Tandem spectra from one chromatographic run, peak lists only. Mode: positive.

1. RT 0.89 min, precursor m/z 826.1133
622.029   1000
188.071   467
623.034   153
189.078   97
205.094   71
249.066   55
624.031   44
455.143   36
187.081   34
669.954   34
678.044   34
392.134   31
259.108   29
553.527   29
673.591   29
571.964   28
146.054   27
644.011   26

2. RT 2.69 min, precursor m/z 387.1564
387.157   1000
257.096   202
343.127   169
301.120   74
369.143   63
215.144   60
202.107   55
344.131   49
128.074   47
313.097   46
93.065   44
279.116   42
173.127   42
174.061   41
367.103   39
283.104   36
249.142   34
126.091   33

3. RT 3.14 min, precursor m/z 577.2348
577.233   1000
139.084   79
237.119   78
201.121   61
333.093   59
120.078   55
453.251   50
447.168   43
199.071   41
227.099   40
166.094   37
279.054   37
187.110   36
267.130   36
299.177   36
272.123   36
183.078   36
225.079   36

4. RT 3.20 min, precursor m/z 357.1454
357.144   1000
227.081   191
339.135   94
283.071   84
255.080   44
228.087   40
237.066   23
210.052   22
284.081   20
195.114   19
149.014   18
156.073   15
181.101   15
91.053   15
88.017   14
195.137   14
318.141   14
183.145   14

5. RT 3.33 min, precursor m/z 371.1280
166.086   1000
148.075   331
167.091   135
106.064   72
228.031   44
273.160   40
136.074   36
149.076   35
231.147   29
178.040   29
263.041   27
130.065   27
169.105   27
215.143   25
259.140   24
186.023   23
200.039   23
330.075   23

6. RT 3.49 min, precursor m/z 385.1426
180.103   1000
260.127   699
205.131   194
305.087   165
179.094   132
261.132   116
98.063   112
110.078   103
253.102   99
260.054   93
138.089   87
244.090   87
165.923   83
96.081   82
156.132   82
247.086   79
156.980   75
286.836   75

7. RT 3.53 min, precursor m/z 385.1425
180.102   1000
124.075   132
181.105   111
303.170   35
162.091   34
138.091   26
179.093   24

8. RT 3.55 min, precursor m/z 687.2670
343.165   1000
589.301   603
687.270   318
466.227   286
590.303   250
464.216   237
465.220   182
467.240   173
344.166   152
563.270   124
438.199   113
591.302   107
468.233   99
299.130   95
243.134   93
556.307   84
602.031   79
562.175   77

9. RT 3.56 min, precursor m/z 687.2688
343.166   1000
589.301   933
590.302   451
464.216   434
466.235   416
687.265   393
344.170   368
465.229   262
622.027   215
467.241   210
243.135   167
180.103   164
563.286   158
439.208   126
564.280   123
438.205   120
591.304   109
246.112   97

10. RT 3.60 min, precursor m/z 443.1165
200.129   1000
361.144   635
116.068   635
379.152   519
272.084   442
343.134   411
254.072   346
228.125   310
218.048   276
115.037   265
236.061   250
362.152   243
215.141   217
201.128   198
229.127   176
136.077   155
255.076   153
86.093   150

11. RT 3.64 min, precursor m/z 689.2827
344.174   1000
689.285   844
343.164   538
591.320   337
469.256   298
345.179   201
592.318   149
565.299   145
466.238   144
440.217   114
564.196   112
468.250   69
566.302   60
464.224   54
467.242   47
470.266   44
593.327   41
346.182   40

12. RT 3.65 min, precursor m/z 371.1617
371.161   1000
241.101   209
145.100   129
315.135   114
210.142   107
355.228   87
225.127   86
294.117   84
148.084   81
183.114   81
297.217   78
220.021   74
106.066   69
117.068   66
265.049   66
167.051   63
288.978   63
335.064   63

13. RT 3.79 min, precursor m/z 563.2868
343.165   1000
344.172   962
441.227   278
345.173   146
563.286   120
440.210   118
468.249   115
438.202   102
439.208   91
140.064   54
187.106   46
180.103   45
544.331   44
233.162   44
301.151   39
326.147   38
466.234   36
124.074   36

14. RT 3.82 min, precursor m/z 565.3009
344.173   1000
343.165   741
565.302   361
440.219   196
345.175   148
441.222   109
469.256   70
468.252   50
470.261   32
442.227   27
273.124   23
346.183   22

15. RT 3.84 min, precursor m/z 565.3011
344.173   1000
343.164   601
565.299   278
345.178   186
440.218   181
441.227   155
468.250   81
469.254   60
272.152   54
271.144   51
442.231   47
120.082   31
563.339   30
325.154   29
470.256   25
330.152   24
303.167   24
227.147   23

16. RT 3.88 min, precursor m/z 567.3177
345.181   1000
442.233   835
567.321   634
470.263   301
346.185   240
443.237   234
180.103   203
471.267   165
344.174   102
166.085   93
219.150   92
565.376   81
444.244   74
290.096   59
343.163   55
564.369   55
472.265   53
275.143   52

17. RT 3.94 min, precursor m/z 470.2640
345.180   1000
470.264   337
346.186   219
166.085   194
344.171   97
285.158   85
180.101   59
303.174   53
183.106   51
327.172   35
345.144   32
156.075   29
271.151   28
272.151   25
124.075   22
347.152   21
210.130   21
273.152   21

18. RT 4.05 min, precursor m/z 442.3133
353.247   1000
371.258   495
354.250   283
215.138   261
157.102   138
180.097   130
145.102   117
199.181   117
211.146   110
273.189   104
195.116   101
197.133   97
147.118   93
372.260   92
202.082   86
171.122   84
159.117   84
161.095   83

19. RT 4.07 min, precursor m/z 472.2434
180.102   1000
347.158   205
183.103   194
303.171   178
181.104   127
345.144   111
168.064   63
348.151   61
166.084   54
184.107   54
346.145   38
124.077   32
120.086   32
232.092   31
304.180   30
394.687   28
169.141   27
198.067   27

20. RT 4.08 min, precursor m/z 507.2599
180.101   1000
171.092   495
382.175   486
144.081   408
166.087   338
203.081   329
303.171   264
308.150   252
309.158   220
235.125   211
215.082   117
181.106   117
167.088   114
217.096   107
365.152   101
236.128   94
383.176   94
293.127   89

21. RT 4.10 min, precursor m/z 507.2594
180.102   1000
171.092   498
382.177   448
166.084   401
144.082   375
303.170   334
308.152   311
203.083   311
235.121   290
217.099   115
124.075   106
236.124   98
181.106   95
293.132   91
343.165   91
365.149   91
505.323   91
167.086   90

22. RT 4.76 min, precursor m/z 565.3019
180.102   1000
303.172   253
275.139   226
470.259   215
345.178   139
343.162   111
344.171   90
181.104   76
469.244   48
471.270   47
563.366   40
563.326   37
138.092   34
468.264   32
315.085   32
276.139   31
124.076   29
545.295   28

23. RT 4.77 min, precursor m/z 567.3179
180.102   1000
275.139   189
470.265   172
303.171   143
345.180   129
181.105   120
343.163   53
471.270   48
442.231   45
304.177   35
344.175   33
124.076   33
468.246   29
346.184   27
166.087   26
443.238   24
277.152   23
218.082   22

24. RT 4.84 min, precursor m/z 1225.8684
373.275   1000
355.262   772
374.277   278
356.266   209
431.279   184
391.286   163
337.252   124
375.276   63
159.118   58
742.384   54
817.588   53
338.256   50
569.575   40
1169.823   38
828.437   37
613.264   36
756.414   34
373.138   34

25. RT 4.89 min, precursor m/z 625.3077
622.029   1000
623.031   307
540.007   121
558.017   50
477.991   49
541.009   37
393.970   36
500.220   30
475.994   28
413.978   23
455.986   23
478.988   21
148.076   20

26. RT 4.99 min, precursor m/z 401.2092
222.185   1000
280.172   368
308.167   312
223.189   200
262.178   181
246.186   146
281.173   104
212.147   74
145.061   73
239.153   70
220.205   60
116.015   57
274.182   49
240.195   45
399.290   44
298.184   43
282.166   42
162.021   42

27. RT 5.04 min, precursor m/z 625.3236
622.029   1000
623.032   335
540.007   114
500.238   65
482.229   63
464.214   54
477.991   48
558.013   38
625.323   34
393.971   34
541.010   30
475.995   25
329.173   24
455.985   22
501.241   21

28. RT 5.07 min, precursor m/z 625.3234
622.029   1000
623.031   299
540.006   139
477.988   67
541.006   42
500.243   39
558.019   38
464.216   38
475.995   35
482.229   33
393.970   30
455.988   24
413.976   23

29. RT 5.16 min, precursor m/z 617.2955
148.079   1000
313.155   712
202.085   653
475.994   609
291.169   530
180.104   475
558.013   473
465.340   450
166.084   384
301.152   381
299.102   329
413.973   308
301.042   292
486.278   292
582.281   292
337.071   283
464.241   279
429.263   269

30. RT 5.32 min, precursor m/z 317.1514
180.101   1000
242.070   259
258.065   226
204.035   207
240.054   145
206.049   143
121.088   124
120.079   121
222.048   102
180.035   87
149.055   84
124.075   80
224.060   78
138.090   66
259.065   64
181.106   59
96.081   59
110.097   55

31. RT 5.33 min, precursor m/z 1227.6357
633.294   1000
631.280   547
1227.635   366
634.298   336
1225.620   316
632.282   250
508.211   221
635.301   104
365.137   80
454.204   61
615.309   56
347.127   54
1224.619   53
637.296   48
509.222   42
638.293   39
617.323   28
313.151   27

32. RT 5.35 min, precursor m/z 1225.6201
633.296   1000
634.299   271
631.282   214
508.214   196
1225.619   122
617.326   72
632.285   49
510.228   43
509.214   42
454.202   39
635.313   38
347.134   35
365.137   29
937.452   22
455.205   21
651.286   20

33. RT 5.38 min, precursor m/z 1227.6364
633.296   1000
635.310   399
634.298   279
510.227   215
1227.634   205
508.210   203
456.220   85
511.229   75
636.313   72
454.200   66
617.330   54
509.215   49
365.139   47
315.165   44
619.343   43
138.055   28
366.145   28
347.126   24

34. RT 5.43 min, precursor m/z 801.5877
413.266   1000
355.262   631
409.161   432
373.273   278
356.267   221
410.164   140
391.284   136
357.276   105
374.282   89
414.268   80
343.263   66
327.267   61
409.301   45
337.243   43
392.296   41
389.278   39
353.245   39
599.284   37

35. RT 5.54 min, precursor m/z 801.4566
409.162   1000
410.163   302
129.103   153
183.146   82
238.121   63
413.268   60
415.279   60
411.253   55
357.285   53
327.168   50
143.084   49
212.103   49
411.164   49
515.768   49
240.096   49
199.073   48
97.038   46
450.707   44

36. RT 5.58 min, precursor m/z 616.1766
616.176   1000
557.163   404
558.167   129
614.172   59
555.173   42
544.156   30
499.151   27
299.140   27
498.155   25
171.119   24
471.259   23
559.179   21
445.226   20
557.319   20
517.163   20
523.310   20
466.988   19
497.151   18

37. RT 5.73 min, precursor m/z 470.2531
197.117   1000
198.123   242
183.101   185
196.109   145
199.119   123
213.161   93
435.260   86
182.095   79
173.129   77
129.098   71
145.102   66
131.089   65
350.031   60
413.269   60
317.240   59
156.092   58
225.048   56
433.222   52

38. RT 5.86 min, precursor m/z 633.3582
633.358   1000
131.087   135
187.149   128
231.119   114
274.111   111
144.103   102
140.065   86
157.057   81
411.253   76
471.140   74
565.766   73
456.314   70
532.202   68
235.111   67
421.173   67
93.068   66
109.098   66
122.042   66

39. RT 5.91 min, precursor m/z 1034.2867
644.009   1000
413.267   563
129.101   172
414.269   125
431.278   112
645.019   106
120.083   102
415.268   84
136.074   71
748.849   71
755.011   65
84.045   61
646.024   54
1025.683   52
153.066   51
251.102   50
204.082   49
368.154   48

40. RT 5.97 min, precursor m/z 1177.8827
357.278   1000
358.282   247
375.289   164
785.591   133
786.594   64
339.268   57
376.293   41
359.285   31
767.580   24

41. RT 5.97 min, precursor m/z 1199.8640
415.281   1000
416.285   256
433.292   235
807.572   190
808.575   98
434.296   58
417.289   33
413.267   29
809.578   25

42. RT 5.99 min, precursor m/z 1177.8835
357.279   1000
358.282   235
375.290   138
785.590   91
339.268   63
786.595   49
376.293   33
359.285   30

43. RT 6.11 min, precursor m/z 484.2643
184.074   1000
299.258   561
423.191   184
113.056   122
149.095   97
173.028   71
111.082   69
197.115   65
312.262   61
286.087   58
311.141   56
163.143   55
151.151   54
205.131   54
172.950   53
86.094   53
244.140   52
133.103   52

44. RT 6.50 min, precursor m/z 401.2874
401.287   1000
296.294   306
297.298   130
240.094   10
197.007   10
171.123   9
399.315   9
252.117   9
298.296   9
316.080   9
332.941   9
347.245   8
178.043   8
292.810   8
124.083   8
120.058   8
246.948   8
151.004   7

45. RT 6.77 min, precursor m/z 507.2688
195.003   1000
313.275   910
176.994   665
507.266   540
184.074   450
314.276   351
269.040   183
415.227   123
197.084   114
201.162   112
107.084   103
177.995   96
173.131   95
327.239   87
505.343   86
243.173   80
104.108   78
205.128   76

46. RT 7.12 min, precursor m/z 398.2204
189.005   1000
355.193   613
199.027   489
203.021   483
174.989   483
131.000   455
185.012   434
337.180   407
215.061   379
335.168   358
356.196   318
357.229   289
181.050   276
170.992   266
217.036   263
191.002   258
171.030   256
145.016   247

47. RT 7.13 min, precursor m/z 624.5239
622.029   1000
540.007   130
558.017   48
477.988   47
323.256   42
475.995   34
393.970   30
455.986   23
331.955   23
415.969   20

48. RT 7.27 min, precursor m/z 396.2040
215.060   1000
284.091   638
174.990   494
189.006   400
187.028   394
185.011   367
371.187   349
373.226   348
373.189   319
191.019   276
372.191   256
203.023   255
173.010   251
189.045   222
271.083   211
351.166   208
175.023   208
213.041   208

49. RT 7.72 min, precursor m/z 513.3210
341.304   1000
342.311   186
98.984   132
513.325   115
155.011   100
439.352   99
287.276   81
197.077   80
177.961   79
137.134   75
385.188   73
226.869   66
125.096   65
203.149   64
151.145   62
212.118   61
383.205   61
295.253   60

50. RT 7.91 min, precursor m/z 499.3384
499.337   1000
155.013   75
98.986   61
187.153   58
233.114   56
184.074   53
497.321   41
151.074   38
125.098   37
178.092   37
277.139   36
213.124   34
361.305   32
199.149   31
115.979   31
95.087   30
225.909   30
351.183   30

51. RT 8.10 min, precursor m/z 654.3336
581.243   1000
637.306   558
582.246   273
525.181   231
638.311   201
393.085   175
337.024   94
639.307   74
526.185   63
583.246   54
147.118   31
469.116   28
394.082   24

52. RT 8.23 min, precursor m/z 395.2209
174.990   1000
189.005   662
170.995   452
177.005   447
173.011   362
156.980   334
176.986   330
148.961   293
191.003   284
185.012   261
131.000   228
143.000   206
199.025   202
157.016   190
167.037   188
367.200   188
149.009   179
150.957   171

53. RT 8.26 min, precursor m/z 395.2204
174.989   1000
189.006   793
176.985   365
191.000   357
203.019   309
173.011   287
177.004   280
148.964   265
145.015   262
170.997   240
367.198   240
185.009   230
156.979   227
158.993   198
191.022   186
199.028   182
161.009   177
181.053   176

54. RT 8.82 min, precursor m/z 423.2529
189.006   1000
174.990   885
177.005   605
173.011   405
191.000   366
158.996   358
191.016   314
170.995   297
145.016   279
185.010   263
203.020   246
131.000   243
213.041   222
148.959   219
171.031   205
181.049   191
395.237   191
201.040   187

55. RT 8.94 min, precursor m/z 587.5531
587.546   1000
299.141   310
301.150   134
95.086   79
105.071   79
190.897   76
243.186   72
257.054   70
302.823   70
231.205   68
385.307   65
302.169   64
404.912   64
270.068   63
489.885   63
288.204   62
468.726   62
115.911   61

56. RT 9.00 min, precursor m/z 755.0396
233.178   1000
117.092   962
505.348   839
737.509   826
679.470   805
175.133   771
331.210   758
506.341   725
389.249   699
447.298   674
372.244   657
197.106   636
561.362   627
563.373   623
503.323   568
371.244   538
195.051   491
213.133   491

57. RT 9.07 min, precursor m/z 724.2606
683.233   1000
685.228   542
684.237   325
686.234   179
667.201   110
669.193   56
687.226   50
627.172   37
668.205   35
96.018   34
140.122   27
587.539   25
475.731   25
669.613   24
280.257   24
265.036   23
272.999   23
551.223   22

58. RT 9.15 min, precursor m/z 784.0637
117.089   1000
505.335   907
447.296   858
679.474   809
563.376   794
737.526   487
448.288   472
152.082   446
389.244   438
233.174   423
621.424   348
680.467   330
371.253   312
506.337   312
313.202   304
445.274   299
241.035   294
99.091   291

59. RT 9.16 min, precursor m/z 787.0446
787.043   1000
621.416   116
371.242   103
737.508   84
233.178   83
331.204   75
622.428   71
447.312   64
284.817   63
390.261   59
505.337   58
383.229   55
157.124   54
136.060   53
327.158   52
525.520   51
184.077   50
309.193   49

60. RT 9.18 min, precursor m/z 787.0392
787.039   1000
679.469   111
505.334   100
506.336   97
447.295   93
117.091   86
389.249   80
233.175   77
564.375   71
622.421   71
737.493   65
621.422   64
604.402   63
563.408   63
157.103   54
190.095   52
314.249   52
332.227   50

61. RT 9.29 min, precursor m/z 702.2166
223.063   1000
355.069   979
299.061   820
356.073   346
359.028   334
225.045   248
281.053   238
360.026   195
301.058   191
341.022   181
285.012   176
429.084   175
297.080   170
286.012   168
430.088   158
224.065   142
373.084   140
167.054   134

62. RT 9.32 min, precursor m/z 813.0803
505.331   1000
621.421   962
233.176   832
389.246   741
795.538   619
157.121   566
448.302   561
284.817   496
737.507   485
679.456   464
563.377   453
506.345   390
115.075   369
487.332   352
622.425   295
175.128   271
447.292   263
331.215   260

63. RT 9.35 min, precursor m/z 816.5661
816.565   1000
389.248   336
115.075   335
447.292   335
505.328   290
680.461   248
622.408   220
186.125   202
314.204   176
429.288   175
286.826   171
117.089   169
157.118   159
738.502   156
621.415   154
313.204   145
101.095   140
236.835   135

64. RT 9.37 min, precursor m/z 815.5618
815.560   1000
389.249   289
233.174   148
563.377   145
505.340   141
796.529   141
447.286   139
679.467   123
496.323   106
329.191   99
795.557   91
561.360   83
680.471   80
155.104   80
448.293   78
203.088   73
488.328   70
633.266   70

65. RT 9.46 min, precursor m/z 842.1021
563.370   1000
505.339   830
175.133   807
117.094   792
389.247   634
447.284   622
331.211   574
503.337   562
621.415   553
679.467   519
795.547   484
737.498   440
115.072   433
738.513   373
448.293   346
796.548   316
712.243   313
620.425   295

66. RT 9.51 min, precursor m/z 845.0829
845.086   1000
447.296   187
505.330   160
795.555   145
737.498   139
679.464   121
621.411   102
389.249   96
622.424   82
487.325   74
563.375   64
175.132   59
284.815   57
564.380   55
680.448   53
202.900   50
162.903   49
448.295   46

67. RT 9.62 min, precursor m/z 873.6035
873.606   1000
563.375   264
679.465   256
737.500   232
447.298   188
621.424   175
505.336   164
233.173   128
157.123   91
619.395   85
291.222   83
795.541   83
117.092   72
564.380   67
622.428   58
313.196   56
389.267   53
797.559   52

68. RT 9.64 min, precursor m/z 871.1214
505.333   1000
563.377   931
679.459   903
447.290   894
621.415   771
389.249   735
737.497   691
853.581   637
117.091   609
186.123   446
175.130   413
215.165   404
795.544   401
157.120   347
506.336   317
796.544   305
680.464   302
564.371   294

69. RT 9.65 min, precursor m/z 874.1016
874.106   1000
679.456   135
175.132   99
505.336   95
737.506   92
621.420   91
447.286   89
389.255   88
563.383   73
680.465   72
564.382   67
738.515   67
622.422   66
331.218   63
795.548   58
797.558   51
448.301   50
506.336   45

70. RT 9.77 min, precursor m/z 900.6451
389.250   1000
621.415   643
737.509   560
505.329   546
679.459   546
795.552   481
563.380   453
506.347   440
738.507   436
853.584   383
186.123   375
447.291   356
448.299   347
157.120   344
390.247   290
371.240   280
313.203   271
175.135   264

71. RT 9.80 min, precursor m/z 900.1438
389.253   1000
679.459   900
563.368   862
621.417   796
505.339   789
447.309   766
796.550   689
737.508   641
506.336   639
117.091   623
795.538   599
853.583   545
175.134   521
738.513   502
233.175   424
622.434   383
291.215   370
313.201   306

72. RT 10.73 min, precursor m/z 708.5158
551.331   1000
607.391   988
495.266   847
663.456   745
552.333   333
608.398   332
664.456   231
496.272   221
706.480   201
439.203   139
609.391   113
665.468   106
706.817   80
706.146   73
553.339   56
440.204   42
158.964   39
389.250   28

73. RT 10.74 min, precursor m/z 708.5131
551.328   1000
607.392   943
495.266   937
663.452   571
552.333   459
608.393   330
664.458   281
496.272   251
439.206   164
609.395   65
706.481   59
440.211   55
553.337   55
497.271   54
665.463   51
383.136   49
708.504   24
706.803   24

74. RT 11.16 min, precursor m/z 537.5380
282.280   1000
283.282   198
281.297   138
299.304   129
284.288   68
175.039   24

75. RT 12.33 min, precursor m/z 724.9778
701.962   1000
703.958   442
683.952   250
711.954   150
702.966   147
602.024   69
582.019   68
685.948   60
681.946   59
713.949   55
663.943   47
704.958   46
684.949   44
619.944   38
682.953   31
639.952   30
622.030   27
562.004   27

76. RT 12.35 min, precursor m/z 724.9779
701.962   1000
703.959   491
683.949   210
711.951   164
702.965   164
582.017   138
681.954   100
685.951   78
704.959   68
602.023   64
713.946   53
663.949   51
682.965   42
724.978   39
684.961   36
637.957   32
622.033   23
576.270   21

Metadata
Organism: Mus musculus
Mass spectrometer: impact
Material: caecum tissue
Method: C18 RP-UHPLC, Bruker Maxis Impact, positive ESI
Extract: methanol-water (1:1)
Health: healthy
Study: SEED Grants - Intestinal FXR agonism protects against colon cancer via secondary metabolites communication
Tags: SEED Grants, Mouse, GNPS, Metabolomics
